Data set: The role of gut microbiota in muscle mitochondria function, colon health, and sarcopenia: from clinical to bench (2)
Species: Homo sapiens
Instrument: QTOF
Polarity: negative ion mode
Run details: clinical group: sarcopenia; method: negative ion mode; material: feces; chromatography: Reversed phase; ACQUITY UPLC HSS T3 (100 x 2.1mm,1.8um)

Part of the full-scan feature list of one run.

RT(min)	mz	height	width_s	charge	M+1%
0.76	131.083	2.9e3	6	-	-
0.76	228.036	2.4e3	2	1	24
0.76	174.088	2.2e3	5	-	-
0.76	168.028	2.0e3	4	-	-
0.77	201.025	6.3e4	6	1	13
0.77	217.003	7.6e3	3	1	7
0.77	299.003	6.1e3	3	1	19
0.77	184.002	3.7e3	4	-	-
0.78	494.956	4.3e3	2	1	21
0.78	396.979	4.3e3	3	1	23
0.78	478.982	2.8e3	3	-	-
0.78	281.978	1.6e3	3	-	-
0.79	141.017	3.9e4	3	1	3
0.79	156.991	3.8e4	2	1	3
0.79	59.015	1.9e4	3	1	2
0.79	434.947	3.9e3	2	-	-
0.79	352.945	3.5e3	2	-	-
0.79	336.970	3.1e3	2	-	-
0.79	450.921	2.6e3	2	-	-
0.79	238.993	2.1e3	2	-	-
0.79	532.924	2.1e3	2	-	-
0.79	630.900	1.6e3	2	-	-
0.80	263.097	1.7e3	2	-	-
0.81	114.056	5.2e3	3	-	-
0.81	89.025	4.8e3	3	-	-
0.81	71.015	2.2e3	3	-	-
0.81	113.025	2.1e3	4	-	-
0.81	980.013	2.0e3	25	-	-
0.81	149.046	1.7e3	2	-	-
0.82	120.064	7.6e3	6	-	-
0.82	214.072	6.9e3	4	-	-
0.82	158.082	4.0e3	3	-	-
0.82	119.035	2.5e3	3	-	-
0.82	159.078	2.5e3	2	-	-
0.82	101.025	2.5e3	4	-	-
0.82	187.109	2.4e3	3	-	-
0.82	118.051	2.2e3	6	-	-
0.82	173.094	2.1e3	2	-	-
0.82	179.056	2.0e3	7	-	-
0.82	128.072	1.9e3	2	-	-
0.83	146.046	1.8e4	2	-	-
0.83	116.072	1.2e4	3	1	4
0.83	88.041	7.4e3	2	-	-
0.83	172.062	6.9e3	2	-	-
0.83	180.030	3.1e3	3	-	-
0.83	136.041	3.0e3	4	-	-
0.83	132.031	2.3e3	3	-	-
0.83	158.046	2.0e3	3	-	-
0.83	161.045	1.9e3	5	-	-
0.83	203.067	1.8e3	2	-	-
0.83	172.008	1.7e3	4	-	-
0.84	174.041	4.2e4	2	1	6
0.84	128.036	1.1e4	3	1	5
0.84	130.051	8.7e3	2	1	8
0.84	115.004	3.7e3	3	-	-
0.84	339.093	2.2e3	3	-	-
0.84	85.030	2.0e3	4	-	-
0.84	133.015	6.5e3	2	-	-
0.84	459.170	3.0e3	3	1	23
0.84	191.056	2.7e3	3	-	-
0.84	323.098	2.3e3	4	1	17
0.84	184.072	2.3e3	2	-	-
0.84	249.061	1.7e3	3	-	-
0.84	185.022	1.7e3	2	-	-
0.84	140.083	1.6e3	2	-	-
0.84	87.009	1.6e3	3	-	-
0.85	435.127	6.9e3	3	1	13
0.85	147.030	3.0e3	2	-	-
0.85	292.103	2.9e3	2	-	-
0.85	252.074	2.8e3	2	-	-
0.85	152.986	2.2e3	2	-	-
0.85	80.966	2.2e3	4	-	-
0.85	243.062	2.1e3	3	-	-
0.85	286.093	1.8e3	3	-	-
0.85	277.050	1.7e3	2	-	-
0.86	188.056	2.3e4	2	1	6
0.86	197.068	8.6e3	3	1	7
0.86	462.145	3.2e3	2	1	18
0.86	144.066	2.3e3	2	-	-
0.87	111.020	4.6e3	6	1	7
0.87	135.031	3.8e3	5	-	-
0.88	201.025	1.0e4	2	1	14
0.88	151.026	7.4e3	7	1	8
0.89	217.003	8.7e3	2	-	-
0.89	343.037	3.4e3	2	1	37
0.89	346.012	1.8e3	2	-	-
0.90	249.978	2.2e3	13	-	-
0.91	169.018	2.1e3	4	-	-
0.93	146.966	2.3e3	7	-	-
0.94	122.025	2.2e3	5	-	-
0.94	78.035	2.1e3	4	-	-
0.95	186.040	2.2e3	6	-	-
0.96	78.960	1.1e4	18	-	-
0.98	130.088	1.7e3	4	-	-
1.00	163.061	2.7e3	7	-	-
1.00	189.957	1.8e3	13	-	-
1.09	197.808	9.4e3	2	-	-
1.09	195.811	8.3e3	2	-	-
1.09	160.842	6.7e3	2	-	-
1.09	162.839	5.9e3	2	-	-
1.09	199.805	4.3e3	2	-	-
1.09	219.847	2.6e3	3	-	-
1.09	141.868	2.1e3	5	-	-
1.09	164.836	1.6e3	2	-	-
1.12	111.020	7.6e3	2	-	-
1.12	197.068	7.6e3	3	1	8
1.12	462.146	5.9e3	2	1	17
1.12	435.126	4.2e3	3	1	18
1.12	61.989	3.2e3	3	-	-
1.12	497.118	1.9e3	2	-	-
1.13	96.960	6.1e4	155	-	-
1.13	188.056	3.9e4	2	1	7
1.13	135.031	3.0e4	3	1	6
1.13	122.025	8.6e3	2	1	10
1.13	78.035	7.5e3	2	-	-
1.13	214.072	7.3e3	3	1	8
1.13	252.073	4.3e3	2	1	12
1.13	79.958	3.9e3	76	-	-
1.13	144.066	3.2e3	2	-	-
1.13	180.067	3.2e3	3	1	13
1.13	128.036	2.6e3	2	-	-
1.13	92.026	2.3e3	3	-	-
1.13	134.047	2.3e3	2	-	-
1.13	286.093	2.1e3	2	-	-
1.13	98.957	1.9e3	145	-	-
1.13	374.129	1.8e3	2	1	22
1.13	323.098	1.7e3	2	-	-
1.13	292.103	1.7e3	3	-	-
1.14	151.027	1.2e5	3	1	3
1.14	108.020	5.0e3	3	-	-
1.14	243.062	2.0e3	3	-	-
1.18	168.047	2.3e3	3	-	-
1.19	163.061	4.2e3	3	-	-
1.20	130.088	2.9e4	3	1	6
1.20	175.025	1.1e4	4	1	7
1.20	157.014	4.9e3	4	-	-
1.21	184.062	1.6e3	3	-	-
1.24	121.045	4.4e4	4	1	3
1.24	77.055	7.7e3	4	1	7
1.24	245.909	3.7e3	5	-	-
1.24	102.028	3.3e3	4	-	-
1.24	283.882	3.2e3	4	-	-
1.24	281.886	2.9e3	4	-	-
1.25	247.906	2.3e3	4	-	-
1.25	125.874	1.6e3	48	-	-
1.26	117.020	5.4e3	4	-	-
1.28	311.134	3.8e3	5	1	14
1.30	267.074	3.2e3	4	1	14
1.30	227.067	2.2e3	4	-	-
1.44	125.036	2.4e3	5	-	-
1.45	251.078	1.0e4	5	1	9
1.45	202.072	4.2e3	7	-	-
1.55	215.886	2.7e3	5	1	18
1.56	189.040	3.0e3	7	-	-
1.56	159.066	1.6e3	5	-	-
1.57	267.073	1.6e3	6	-	-
1.65	249.978	1.7e3	68	-	-
1.76	197.068	1.8e3	4	-	-
1.82	164.072	3.1e4	4	1	8
1.82	147.045	1.8e3	4	-	-
1.88	241.083	4.8e3	3	1	13
1.88	277.060	2.5e3	4	-	-
1.89	117.056	1.6e3	4	-	-
1.97	358.976	2.9e3	6	1	16
2.03	158.082	6.6e3	3	-	-
2.04	131.035	1.5e4	4	1	5
2.04	87.046	7.6e3	4	-	-
2.06	218.103	7.0e4	3	1	6
2.06	342.968	3.8e3	3	1	17
2.06	146.083	3.5e3	3	-	-
2.06	378.944	3.4e3	3	-	-
2.06	380.941	2.8e3	3	-	-
2.06	281.099	2.1e3	3	-	-
2.06	321.064	1.8e3	6	1	16
2.06	306.991	3.6e3	3	1	13
2.06	88.041	1.6e3	4	-	-
2.14	222.974	2.3e3	4	-	-
2.16	203.056	2.3e3	4	-	-
2.17	211.083	2.0e3	3	-	-
2.19	216.088	2.0e3	4	-	-
2.21	189.076	2.0e3	6	-	-
2.27	160.040	1.4e4	3	1	9
2.27	206.046	8.0e3	3	1	9
2.27	178.051	2.3e3	3	1	12
2.27	162.056	1.6e3	3	-	-
2.31	254.067	6.4e3	3	1	12
2.32	184.062	3.4e3	3	-	-
2.32	195.052	2.2e3	2	-	-
2.32	124.041	1.7e3	3	-	-
2.36	208.114	4.3e3	4	1	14
2.38	203.083	3.4e3	3	1	13
2.38	129.056	3.3e3	4	-	-
2.41	181.991	3.0e3	4	1	11
2.41	83.051	3.0e3	3	-	-
2.41	131.072	7.4e4	3	1	5
2.41	145.051	2.4e4	3	1	5
2.41	101.061	3.9e3	3	-	-
2.42	255.936	2.4e3	4	-	-
2.42	85.066	2.3e3	3	-	-
2.44	198.033	3.4e3	3	1	12
2.50	141.868	4.0e3	153	-	-
2.52	145.051	4.9e3	3	-	-
2.52	101.061	1.9e3	3	-	-
2.55	225.063	3.4e3	3	-	-
2.55	181.073	2.1e3	3	-	-
2.60	160.842	5.8e3	207	-	-
2.61	209.068	2.4e4	3	1	7
2.70	157.087	1.3e4	3	1	8
2.70	325.007	5.3e3	3	1	15
2.72	145.051	2.2e3	3	-	-
2.75	178.055	7.4e4	3	1	5
2.75	290.070	2.1e3	3	-	-
2.77	259.155	2.7e3	3	-	-
2.79	201.113	3.9e3	3	-	-
2.81	194.046	4.8e3	3	-	-
2.83	136.077	3.4e3	3	-	-
2.83	121.029	2.2e3	5	-	-
2.83	101.061	2.0e3	3	-	-
2.83	165.020	1.7e3	5	-	-
2.84	145.051	4.9e3	3	-	-
2.85	231.114	1.6e3	3	1	18
2.85	138.056	4.2e3	3	-	-
2.88	143.865	2.5e3	85	-	-
2.94	573.199	1.5e3	3	1	35
2.95	206.046	1.6e4	3	1	10
2.95	162.056	3.7e3	2	-	-
2.95	160.040	2.2e3	3	-	-
2.98	477.103	9.0e3	8	1	19
2.98	119.018	1.6e3	3	-	-
2.99	184.044	1.9e3	3	-	-
3.03	93.035	2.8e3	3	-	-
3.04	183.083	7.6e4	3	1	6
3.04	139.093	4.9e3	3	1	8
3.04	225.113	4.5e3	3	-	-
3.04	137.025	3.2e3	3	-	-
3.04	343.923	3.0e3	3	1	13
3.07	501.270	1.3e4	3	1	21
3.07	564.264	2.2e3	3	1	27
3.07	165.056	2.0e3	3	-	-
3.08	159.066	1.4e4	3	1	5
3.08	97.066	1.9e3	3	-	-
3.09	87.046	4.6e4	4	1	3
3.14	475.087	1.5e4	9	1	21
3.14	231.077	1.8e3	4	-	-
3.17	501.270	7.3e3	2	1	22
3.24	236.056	1.9e3	3	-	-
3.25	285.171	3.2e3	2	1	15
3.30	217.108	2.8e3	3	-	-
3.30	232.065	2.0e3	3	-	-
3.33	225.067	3.7e3	5	1	15
3.34	159.066	4.1e3	3	-	-
3.35	162.839	4.9e3	207	-	-
3.36	107.051	2.2e4	3	1	6
3.36	313.878	3.1e3	3	-	-
3.36	121.029	2.3e3	3	-	-
3.37	311.881	3.4e3	3	-	-
3.37	139.040	2.8e3	3	-	-
3.37	93.035	1.9e3	3	-	-
3.38	377.134	3.1e3	3	1	31
3.39	244.064	2.8e3	3	1	13
3.46	287.186	2.5e3	3	1	14
3.50	197.808	6.8e3	207	-	-
3.51	244.064	5.1e3	3	1	12
3.53	243.124	2.5e4	3	1	11
3.55	209.046	1.9e3	11	-	-
3.56	195.811	6.0e3	207	-	-
3.58	159.066	5.0e4	2	1	5
3.58	115.077	9.4e3	3	1	7
3.58	321.904	2.1e3	3	-	-
3.58	319.907	2.0e3	3	-	-
3.58	135.046	2.0e3	3	-	-
3.58	285.928	1.7e3	4	-	-
3.58	283.930	1.6e3	3	-	-
3.61	119.053	1.7e3	21	-	-
3.62	199.805	3.5e3	208	-	-
3.63	221.844	2.7e3	121	-	-
3.64	121.029	3.8e3	4	-	-
3.64	361.139	2.1e3	3	1	18
3.64	145.087	2.6e3	25	-	-
3.66	323.161	6.0e3	6	1	16
3.66	243.124	2.9e3	3	-	-
3.66	359.136	2.0e3	6	-	-
3.66	261.161	1.7e3	6	-	-
3.66	386.155	1.7e3	6	1	30
3.67	165.056	2.3e3	3	-	-
3.67	321.145	2.1e3	3	1	22
3.68	491.227	1.8e3	4	1	33
3.69	227.129	2.5e3	3	-	-
3.70	241.108	9.9e3	3	1	11
3.72	184.098	3.8e3	3	1	16
3.73	159.066	1.9e3	3	-	-
3.74	355.104	2.0e3	3	1	15
3.77	173.082	2.5e4	3	1	6
3.77	111.082	2.2e3	3	-	-
3.78	461.108	6.2e3	15	-	-
3.78	257.819	3.2e3	98	-	-
3.79	219.846	4.6e3	99	-	-
3.79	244.064	1.8e3	4	-	-
3.81	255.822	3.1e3	94	-	-
3.83	275.149	1.6e3	3	-	-
3.85	485.274	1.7e3	3	1	23
3.86	399.132	2.3e3	3	1	18
3.86	390.053	1.9e3	3	1	30
3.87	301.166	2.4e5	3	1	10
3.87	426.030	1.1e4	3	1	14
3.87	364.160	7.4e3	3	1	15
3.87	462.006	3.3e3	3	1	18
3.87	361.222	3.0e3	6	1	22
3.87	386.142	2.0e3	3	1	21
3.87	283.155	1.7e3	3	-	-
3.88	248.092	6.4e3	3	1	11
3.89	299.149	3.0e3	3	1	21
3.90	233.092	1.7e3	3	-	-
3.92	285.171	7.2e3	2	1	11
3.93	327.894	2.3e3	3	-	-
3.94	165.056	5.9e4	3	1	6
3.94	121.066	6.6e3	3	-	-
3.94	119.051	2.7e3	3	-	-
3.94	325.897	2.4e3	3	-	-
3.96	368.052	4.9e4	3	1	11
3.96	431.047	3.3e3	4	1	22
3.96	229.997	2.9e3	4	-	-
3.98	287.092	2.7e3	3	1	16
3.99	323.161	1.6e4	3	1	13
3.99	359.137	3.3e3	6	1	18
4.00	98.067	7.4e4	3	1	4
4.00	156.072	4.9e4	3	1	6
4.00	112.082	5.2e3	4	1	10
4.00	261.161	3.2e3	6	1	20
4.00	386.156	3.0e3	5	1	19
4.00	136.077	2.1e3	6	-	-
4.01	248.092	2.9e3	3	-	-
4.01	97.060	2.7e3	3	-	-
4.01	305.150	2.3e3	3	1	23
4.01	155.065	1.6e3	4	-	-
4.03	275.177	1.8e3	6	1	20
4.07	336.079	1.7e3	3	-	-
4.08	204.067	7.4e4	3	1	7
4.08	220.062	1.0e4	3	1	8
4.08	158.061	6.8e3	3	1	12
4.08	128.051	2.0e3	3	1	18
4.08	144.045	5.0e3	3	1	10
4.08	328.931	2.6e3	3	-	-
4.08	249.051	1.9e3	4	-	-
4.08	330.928	1.6e3	3	-	-
4.09	335.161	7.8e3	7	1	16
4.11	245.139	3.2e3	3	-	-
4.12	101.061	8.4e4	3	1	4
4.15	609.180	1.6e3	3	1	30
4.16	327.087	4.7e3	3	1	20
4.16	381.202	3.1e3	6	1	21
4.17	291.127	5.0e3	3	1	13
4.17	289.165	1.7e3	3	-	-
4.18	609.328	2.9e3	4	1	29
4.25	485.275	1.0e5	3	1	18
4.25	548.270	3.0e4	3	1	18
4.25	521.251	6.8e3	3	1	27
4.25	307.166	6.1e3	4	-	-
4.25	369.191	5.3e3	3	1	22
4.25	583.242	4.2e3	3	1	24
4.25	446.144	1.6e3	6	1	28
4.26	210.059	4.5e3	3	1	12
4.26	272.059	1.7e3	3	-	-
4.26	428.134	1.7e3	3	-	-
4.27	101.061	8.5e4	3	1	3
4.27	271.191	1.8e3	3	-	-
4.28	315.123	3.1e4	3	1	13
4.28	378.119	5.1e3	3	1	19
4.28	165.041	2.0e3	3	1	16
4.29	445.113	2.4e3	5	1	31
4.32	635.307	7.9e3	4	1	35
4.32	165.072	1.5e4	3	1	8
4.32	121.082	1.1e4	3	1	7
4.33	293.103	2.8e3	3	1	16
4.33	275.132	2.2e3	4	1	22
4.33	356.098	1.8e3	3	1	18
4.37	307.166	7.1e3	3	1	15
4.38	265.108	5.6e3	3	1	13
4.38	157.087	1.6e3	36	-	-
4.41	235.000	1.6e4	3	1	9
4.41	278.990	1.4e4	3	1	12
4.41	245.139	9.6e3	3	1	10
4.41	381.202	4.2e3	3	1	23
4.41	174.997	3.4e3	3	-	-
4.41	311.962	1.6e3	3	-	-
4.42	187.098	7.8e4	3	1	6
4.42	125.097	6.0e3	3	1	9
4.42	343.212	3.9e3	6	1	17
4.42	483.259	3.8e4	2	1	18
4.42	546.254	6.6e3	2	1	20
4.44	337.176	1.9e4	3	1	13
4.44	261.161	1.7e4	3	1	12
4.44	373.153	4.3e3	3	1	18
4.45	414.188	1.2e4	4	1	17
4.45	305.150	7.7e3	3	1	17
4.45	329.102	4.0e3	3	1	20
4.45	359.077	3.5e3	3	1	18
4.45	285.113	3.1e3	3	1	18
4.45	136.077	2.8e3	3	-	-
4.45	400.171	2.1e3	3	1	24
